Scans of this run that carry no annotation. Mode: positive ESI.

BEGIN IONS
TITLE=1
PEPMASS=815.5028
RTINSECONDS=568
133.101 7
145.100 5
147.117 8
159.118 5
161.134 5
184.074 100
185.077 7
231.211 6
239.238 8
241.196 12
242.199 4
259.206 80
260.210 15
277.217 6
301.217 4
313.276 55
314.279 11
333.244 35
334.250 9
351.252 4
539.290 5
559.259 7
571.474 6
589.483 16
590.488 8
END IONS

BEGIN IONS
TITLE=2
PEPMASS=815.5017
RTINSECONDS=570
133.102 7
147.116 10
161.132 5
184.073 100
185.076 7
231.212 6
239.236 8
241.196 8
259.206 54
260.209 13
313.274 39
314.279 9
333.244 22
334.247 5
539.289 4
571.475 5
589.485 15
590.487 7
813.511 5
END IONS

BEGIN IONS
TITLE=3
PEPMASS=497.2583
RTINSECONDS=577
95.086 4
189.007 4
261.221 6
313.273 13
494.570 100
495.568 39
END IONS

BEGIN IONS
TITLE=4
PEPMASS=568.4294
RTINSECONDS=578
107.086 29
119.086 62
121.101 34
131.085 31
133.100 58
135.116 32
143.085 33
145.101 100
147.116 41
157.100 72
158.107 27
159.117 77
169.100 27
171.118 52
173.132 46
175.148 39
183.116 42
185.132 44
195.118 29
197.132 48
199.149 31
209.133 56
211.147 34
225.163 33
338.262 63
430.324 40
476.367 35
568.429 72
END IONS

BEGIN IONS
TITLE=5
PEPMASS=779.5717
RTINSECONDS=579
133.103 4
147.117 6
161.133 4
175.148 4
184.073 100
185.077 21
186.078 7
195.004 5
241.194 6
259.207 28
260.209 6
333.243 17
334.250 4
341.307 30
342.311 7
615.504 4
617.512 8
618.522 5
757.564 5
758.562 11
END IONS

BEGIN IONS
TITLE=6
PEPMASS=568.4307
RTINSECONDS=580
105.070 23
107.086 21
119.085 61
121.100 27
131.085 31
133.101 53
135.116 24
143.085 30
145.101 100
147.116 38
157.101 57
159.117 53
169.101 24
171.117 47
173.133 43
175.148 36
183.117 30
185.133 47
187.148 28
195.117 21
197.133 44
199.148 24
209.133 45
211.148 38
338.262 49
430.325 28
476.366 29
568.430 47
END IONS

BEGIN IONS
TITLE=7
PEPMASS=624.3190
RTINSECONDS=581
561.289 25
562.292 11
593.280 4
621.311 100
622.314 55
END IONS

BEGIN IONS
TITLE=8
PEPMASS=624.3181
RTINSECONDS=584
540.007 8
561.288 23
562.291 10
621.310 100
622.031 84
622.313 48
END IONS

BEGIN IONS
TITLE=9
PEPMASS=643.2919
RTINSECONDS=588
277.179 9
335.186 3
547.439 3
589.448 3
640.472 4
641.416 3
641.484 4
643.290 100
END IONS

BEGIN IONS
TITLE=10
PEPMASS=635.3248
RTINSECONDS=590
461.238 1
533.255 1
561.287 17
562.292 8
563.304 6
564.306 3
589.287 1
607.296 2
608.304 1
635.325 100
END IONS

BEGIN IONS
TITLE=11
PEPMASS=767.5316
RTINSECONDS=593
184.073 100
261.222 9
275.201 4
313.274 11
335.261 10
336.260 4
627.541 4
765.514 4
END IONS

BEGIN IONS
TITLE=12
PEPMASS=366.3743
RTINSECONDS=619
100.076 30
107.087 20
109.105 27
135.115 22
142.123 21
144.139 100
145.141 31
177.161 23
256.266 38
366.373 30
END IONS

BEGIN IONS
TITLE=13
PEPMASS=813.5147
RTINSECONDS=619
184.073 100
185.075 6
632.563 10
634.580 10
635.584 6
650.574 7
652.593 9
653.589 5
669.618 4
810.592 4
813.518 39
END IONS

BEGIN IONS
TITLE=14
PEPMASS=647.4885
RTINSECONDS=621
335.219 9
391.245 9
644.491 8
645.468 8
647.488 100
END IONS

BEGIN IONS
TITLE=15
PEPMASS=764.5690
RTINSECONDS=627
184.072 2
482.307 1
503.246 1
538.253 1
565.246 1
607.259 1
625.266 1
626.267 1
761.394 1
764.568 100
END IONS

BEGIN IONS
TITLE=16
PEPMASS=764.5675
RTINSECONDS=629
184.074 2
239.237 1
261.221 1
262.253 1
327.291 1
335.255 1
482.312 1
764.568 100
END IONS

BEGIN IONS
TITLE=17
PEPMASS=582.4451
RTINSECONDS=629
119.085 63
131.085 30
133.100 68
135.117 29
137.095 31
143.084 31
145.101 100
147.116 36
157.102 57
158.107 23
159.117 56
171.116 66
173.132 49
175.148 43
183.118 45
185.132 42
187.147 25
197.132 53
199.147 25
201.163 23
205.159 25
209.133 75
211.149 40
223.149 28
225.163 24
338.263 72
430.324 62
582.447 41
END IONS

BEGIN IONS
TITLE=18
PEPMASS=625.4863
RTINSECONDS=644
477.990 4
540.006 10
622.031 100
623.034 25
END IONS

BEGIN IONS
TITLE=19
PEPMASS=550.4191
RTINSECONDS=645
105.070 27
107.085 28
109.100 19
119.085 66
121.101 32
131.085 64
133.100 44
135.116 23
143.084 38
145.100 86
147.116 29
157.101 53
159.116 50
169.100 27
171.117 46
173.132 100
175.149 26
183.117 35
185.132 42
187.147 23
195.117 28
197.132 43
199.149 35
209.133 35
211.149 29
223.148 20
458.355 20
550.419 25
END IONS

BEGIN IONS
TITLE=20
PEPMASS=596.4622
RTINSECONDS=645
119.084 52
121.101 29
131.086 25
133.100 43
135.115 26
143.085 28
145.101 100
147.115 27
151.110 34
157.099 46
159.116 39
169.101 23
171.117 34
173.132 34
175.147 36
183.116 26
185.132 37
187.148 23
195.115 21
197.131 37
198.139 22
199.148 27
209.132 47
211.149 36
223.149 21
338.260 43
430.323 44
596.459 36
END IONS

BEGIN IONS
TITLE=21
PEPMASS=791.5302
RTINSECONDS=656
184.073 4
199.021 1
314.274 1
337.272 1
359.260 1
483.295 1
507.293 1
511.291 6
512.294 1
535.289 11
536.288 2
537.291 1
615.498 4
616.504 1
788.623 1
791.530 100
END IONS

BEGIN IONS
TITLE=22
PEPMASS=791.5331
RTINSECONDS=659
184.071 25
337.276 5
338.277 4
339.287 6
511.290 6
535.294 8
601.519 4
615.502 4
788.612 4
789.556 4
791.530 100
END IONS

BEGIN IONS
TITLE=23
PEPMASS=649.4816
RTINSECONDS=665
204.112 5
205.115 2
211.092 3
222.122 2
363.255 1
468.359 12
469.360 5
470.369 2
617.456 5
618.454 2
646.501 2
647.366 4
647.462 2
649.483 100
END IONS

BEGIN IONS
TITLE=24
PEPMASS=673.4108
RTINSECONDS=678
261.223 1
517.263 2
535.272 5
536.290 2
573.486 3
574.495 2
645.395 1
645.432 2
646.425 2
671.520 2
673.414 100
END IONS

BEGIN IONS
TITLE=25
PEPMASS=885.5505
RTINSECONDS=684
533.257 42
534.262 13
592.270 24
593.277 92
594.283 28
595.283 8
867.546 50
868.550 36
869.551 10
885.555 100
END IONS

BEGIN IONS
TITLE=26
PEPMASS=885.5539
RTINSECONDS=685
531.236 4
533.259 32
534.256 12
591.264 14
592.271 24
593.278 77
594.278 33
595.274 4
865.530 9
867.545 44
868.546 32
869.549 9
883.542 9
885.556 100
END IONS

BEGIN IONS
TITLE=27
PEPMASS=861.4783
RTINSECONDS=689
335.264 1
583.251 4
605.240 6
606.242 4
639.501 4
861.480 100
END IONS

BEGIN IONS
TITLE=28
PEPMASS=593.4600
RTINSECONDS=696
592.434 2
593.291 2
593.336 2
593.456 100
END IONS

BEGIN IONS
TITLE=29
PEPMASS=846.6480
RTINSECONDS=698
568.272 1
569.277 4
844.058 1
846.645 100
END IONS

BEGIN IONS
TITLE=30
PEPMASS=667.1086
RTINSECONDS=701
475.288 6
481.305 7
533.326 6
665.522 9
667.102 100
END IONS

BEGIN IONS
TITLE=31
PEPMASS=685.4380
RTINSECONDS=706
685.251 1
685.439 100
END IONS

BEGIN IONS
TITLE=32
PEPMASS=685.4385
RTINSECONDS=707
685.439 100
END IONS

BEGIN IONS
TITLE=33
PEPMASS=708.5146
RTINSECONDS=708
439.205 9
440.209 4
495.268 74
496.269 24
551.331 94
552.336 36
553.339 7
607.394 100
608.397 46
609.399 11
663.455 85
664.461 43
665.463 10
END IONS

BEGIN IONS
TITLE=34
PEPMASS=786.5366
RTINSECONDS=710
123.090 12
124.086 100
125.083 29
127.085 7
495.263 7
551.334 10
552.332 5
607.397 10
663.454 8
END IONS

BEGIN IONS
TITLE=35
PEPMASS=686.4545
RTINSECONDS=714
452.789 6
670.780 5
671.114 4
683.523 5
684.446 6
686.450 100
END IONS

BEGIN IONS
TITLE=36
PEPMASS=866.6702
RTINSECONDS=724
262.251 1
549.492 1
664.642 1
863.507 2
864.521 1
866.671 100
END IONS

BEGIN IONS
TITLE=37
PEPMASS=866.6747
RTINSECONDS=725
526.341 1
863.491 2
866.672 100
END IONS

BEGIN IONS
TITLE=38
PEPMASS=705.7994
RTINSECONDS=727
394.249 5
702.589 7
703.588 6
705.799 100
END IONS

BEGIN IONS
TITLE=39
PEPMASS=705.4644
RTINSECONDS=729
452.296 7
475.291 6
510.316 9
690.465 8
690.805 7
702.601 29
703.531 7
703.609 12
705.465 100
END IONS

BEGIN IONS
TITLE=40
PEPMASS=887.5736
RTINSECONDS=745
531.239 1
533.247 2
575.261 2
576.280 2
592.266 2
593.278 5
611.266 1
827.557 2
887.570 100
END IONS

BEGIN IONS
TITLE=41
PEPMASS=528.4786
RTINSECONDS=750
106.064 100
107.067 10
512.488 20
513.488 10
END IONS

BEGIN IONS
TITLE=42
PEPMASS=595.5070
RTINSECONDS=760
317.128 4
317.210 100
318.212 28
319.213 5
595.508 21
END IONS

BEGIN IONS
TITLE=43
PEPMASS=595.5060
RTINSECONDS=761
317.209 100
318.212 21
595.507 14
END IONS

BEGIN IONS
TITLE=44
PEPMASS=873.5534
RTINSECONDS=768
535.235 47
536.240 19
537.245 5
594.247 21
595.256 100
596.261 38
597.272 9
873.553 89
END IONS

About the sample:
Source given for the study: food fermentation metagenome
Mass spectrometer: maXis
Extract: ethanol
Method: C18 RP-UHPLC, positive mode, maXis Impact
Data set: GFOP - Food - Plate6 chocolate tea egg
